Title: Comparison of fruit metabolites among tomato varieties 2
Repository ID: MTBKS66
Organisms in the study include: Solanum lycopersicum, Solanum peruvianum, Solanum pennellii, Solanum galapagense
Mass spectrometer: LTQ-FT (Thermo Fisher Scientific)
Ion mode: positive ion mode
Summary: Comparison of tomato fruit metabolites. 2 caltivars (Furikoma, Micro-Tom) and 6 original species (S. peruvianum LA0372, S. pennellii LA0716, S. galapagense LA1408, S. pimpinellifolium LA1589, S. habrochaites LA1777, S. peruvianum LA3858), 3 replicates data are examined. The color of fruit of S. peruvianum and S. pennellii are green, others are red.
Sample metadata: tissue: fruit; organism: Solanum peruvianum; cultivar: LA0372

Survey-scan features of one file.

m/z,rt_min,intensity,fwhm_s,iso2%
609.309,48.97,5.8e3,89,-
782.552,49.00,3.0e4,98,-
309.998,49.00,2.3e4,25,-
783.543,49.00,1.3e4,29,-
702.539,49.00,1.1e4,23,-
609.291,49.03,3.5e4,230,-
540.939,49.03,1.0e4,89,-
235.175,49.03,7.8e3,46,-
782.587,49.06,1.4e4,23,-
811.384,49.06,6.2e3,14,-
700.537,49.09,2.6e4,32,-
382.030,49.09,1.6e4,45,-
266.233,49.09,1.5e4,32,-
811.402,49.12,8.2e3,30,-
1123.717,49.12,7.1e3,14,-
235.182,49.21,4.9e4,11,-
810.937,49.24,8.9e3,14,-
309.998,49.30,2.6e4,7,-
249.206,49.30,1.7e4,9,-
540.604,49.30,1.3e4,48,-
810.381,49.30,9.8e3,22,-
732.564,49.36,2.4e4,25,-
541.282,49.36,2.3e4,52,-
526.432,49.36,1.8e4,21,-
658.511,49.36,1.2e4,34,-
470.357,49.36,8.5e3,13,-
266.233,49.42,1.6e4,7,-
382.030,49.45,1.6e4,66,-
1254.538,49.45,1.2e4,52,-
469.348,49.45,1.0e4,16,-
1125.646,49.45,5.8e3,16,-
611.268,49.45,4.0e3,14,-
810.883,49.48,9.9e3,38,-
610.298,49.48,8.8e3,34,-
379.028,49.54,4.6e3,12,-
309.998,49.57,2.0e4,7,-
271.188,49.57,6.8e3,14,-
614.486,49.59,1.6e4,36,-
1103.708,49.59,1.1e4,18,-
1101.661,49.59,8.4e3,79,-
810.384,49.62,1.0e4,18,-
818.415,49.62,1.0e4,39,-
540.621,49.62,5.1e3,7,-
309.998,49.65,2.4e4,20,-
726.361,49.71,9.9e3,11,-
379.035,49.74,1.4e4,23,-
236.177,49.74,7.9e3,23,-
378.020,49.74,5.7e3,31,-
570.459,49.77,2.2e4,25,-
796.588,49.77,1.6e4,74,-
438.380,49.77,1.3e4,34,-
311.995,49.77,1.1e4,18,-
611.276,49.77,7.6e3,50,-
379.030,49.77,6.6e3,9,-
541.616,49.83,9.5e3,29,-
782.587,49.86,1.2e4,58,-
249.206,49.86,1.1e4,29,-
810.436,49.86,1.0e4,39,-
1126.692,49.86,8.4e3,34,-
1123.717,49.89,7.1e3,38,-
470.358,49.95,1.0e4,23,-
394.353,49.98,1.1e4,20,-
266.233,50.01,1.8e4,54,-
309.998,50.04,2.2e4,27,-
1000.566,50.04,1.4e4,36,-
540.604,50.07,1.2e4,45,-
999.562,50.13,2.4e4,30,-
237.187,50.13,5.5e3,7,-
783.555,50.16,9.7e3,92,-
540.622,50.16,8.1e3,29,-
382.024,50.16,7.8e3,11,-
469.345,50.16,5.7e3,14,-
391.280,50.19,1.1e4,20,-
468.421,50.22,4.7e4,18,-
392.288,50.25,2.2e4,29,-
482.405,50.25,1.3e4,19,-
468.415,50.25,8.7e3,9,-
377.033,50.25,5.1e3,14,-
235.175,50.31,4.6e3,25,-
812.421,50.34,8.4e3,14,-
539.623,50.37,1.1e4,13,-
783.591,50.37,6.4e3,9,-
1118.687,50.40,7.9e3,18,-
610.297,50.43,9.0e3,25,-
541.616,50.43,8.5e3,35,-
266.233,50.46,1.6e4,57,-
469.347,50.46,4.9e3,13,-
235.182,50.49,4.1e4,7,-
541.274,50.49,7.4e3,11,-
810.937,50.52,7.7e3,57,-
609.310,50.52,6.3e3,46,-
309.998,50.58,2.4e4,24,-
249.206,50.58,1.6e4,40,-
478.426,50.58,1.3e4,22,-
461.400,50.61,1.4e4,13,-
797.591,50.61,7.1e3,18,-
380.037,50.68,9.6e3,76,-
541.282,50.71,3.0e4,118,-
415.198,50.71,1.2e4,35,-
1140.621,50.74,7.7e3,13,-
394.353,50.74,7.4e3,33,-
381.036,50.77,3.0e4,146,-
540.604,50.77,1.2e4,39,-
782.539,50.77,1.0e4,16,-
235.183,50.80,4.5e4,7,-
818.414,50.80,1.2e4,38,-
812.421,50.80,7.2e3,16,-
570.827,50.80,6.6e3,15,-
1142.658,50.80,6.3e3,15,-
553.263,50.83,1.4e4,63,-
1255.538,50.83,1.1e4,26,-
782.587,50.83,9.0e3,26,-
143.060,50.83,7.6e3,27,-
811.400,50.83,6.0e3,18,-
541.273,50.86,6.5e3,16,-
1080.626,50.89,1.2e4,18,-
811.385,50.89,6.0e3,22,-
488.374,50.92,1.6e4,26,-
553.597,50.92,8.4e3,15,-
502.390,50.92,8.3e3,20,-
235.185,50.92,6.9e3,20,-
235.183,50.95,4.1e4,7,-
249.206,50.95,1.2e4,30,-
470.358,50.95,1.1e4,48,-
1126.690,50.95,9.5e3,65,-
609.241,50.95,6.2e3,154,-
308.001,50.98,2.8e4,60,-
1079.622,50.98,1.4e4,20,-
695.466,50.98,1.3e4,52,-
782.601,50.98,6.4e3,22,-
415.449,51.01,7.2e3,9,-
377.038,51.07,1.1e4,7,-
553.597,51.10,1.2e4,17,-
308.001,51.13,2.6e4,11,-
810.397,51.13,1.8e4,55,-
726.361,51.13,6.2e3,7,-
311.995,51.17,1.3e4,9,-
781.559,51.17,8.2e3,30,-
1101.660,51.20,7.8e3,39,-
381.036,51.23,2.1e4,13,-
143.061,51.23,8.8e3,9,-
812.423,51.23,6.4e3,20,-
810.899,51.26,1.8e4,147,-
308.001,51.29,2.4e4,9,-
541.616,51.29,9.2e3,54,-
1123.601,51.29,7.6e3,15,-
359.749,51.32,8.4e3,15,-
1103.704,51.38,1.2e4,76,-
237.187,51.38,8.3e3,22,-
540.956,51.38,5.8e3,21,-
782.551,51.41,1.3e4,7,-
425.378,51.41,1.1e4,26,-
379.030,51.41,5.9e3,20,-
744.555,51.45,1.2e4,59,-
811.401,51.45,6.1e3,15,-
540.621,51.48,7.9e3,37,-
540.604,51.51,1.3e4,13,-
291.196,51.51,1.1e4,15,-
1159.749,51.54,5.7e3,11,-
382.030,51.60,1.5e4,43,-
1140.617,51.60,7.8e3,37,-
381.036,51.63,2.4e4,28,-
782.552,51.63,1.1e4,48,-
380.041,51.66,6.6e3,45,-
607.292,51.69,1.8e4,30,-
308.001,51.72,3.3e4,32,-
609.309,51.72,5.7e3,11,-
143.060,51.76,7.9e3,17,-
810.397,51.79,1.5e4,13,-
540.604,51.82,1.1e4,48,-
782.536,51.82,7.1e3,19,-
777.553,51.85,2.9e4,28,-
236.178,51.85,6.5e3,52,-
956.603,51.85,6.1e3,30,-
939.607,51.88,1.9e4,20,-
810.881,51.88,5.9e3,17,-
615.499,51.91,4.4e4,30,-
615.487,51.91,1.0e4,28,-
784.578,51.94,9.3e3,20,-
380.041,51.97,7.0e3,35,-
309.998,52.00,2.9e4,85,-
381.036,52.00,2.4e4,19,-
810.899,52.00,1.7e4,114,-
956.633,52.03,4.8e4,31,-
308.001,52.03,3.3e4,33,-
489.280,52.03,1.3e4,19,-
540.939,52.03,1.2e4,27,-
439.357,52.03,1.1e4,15,-
1065.643,52.03,1.1e4,36,-
380.037,52.03,9.8e3,55,-
1124.719,52.03,5.1e3,15,-
961.589,52.10,1.1e4,17,-
609.311,52.10,6.1e3,19,-
540.621,52.10,5.2e3,16,-
756.556,52.13,1.0e4,54,-
1280.216,52.13,9.6e3,13,-
553.597,52.16,1.1e4,22,-
1103.707,52.16,9.2e3,24,-
607.266,52.19,2.1e4,101,-
415.198,52.19,1.3e4,15,-
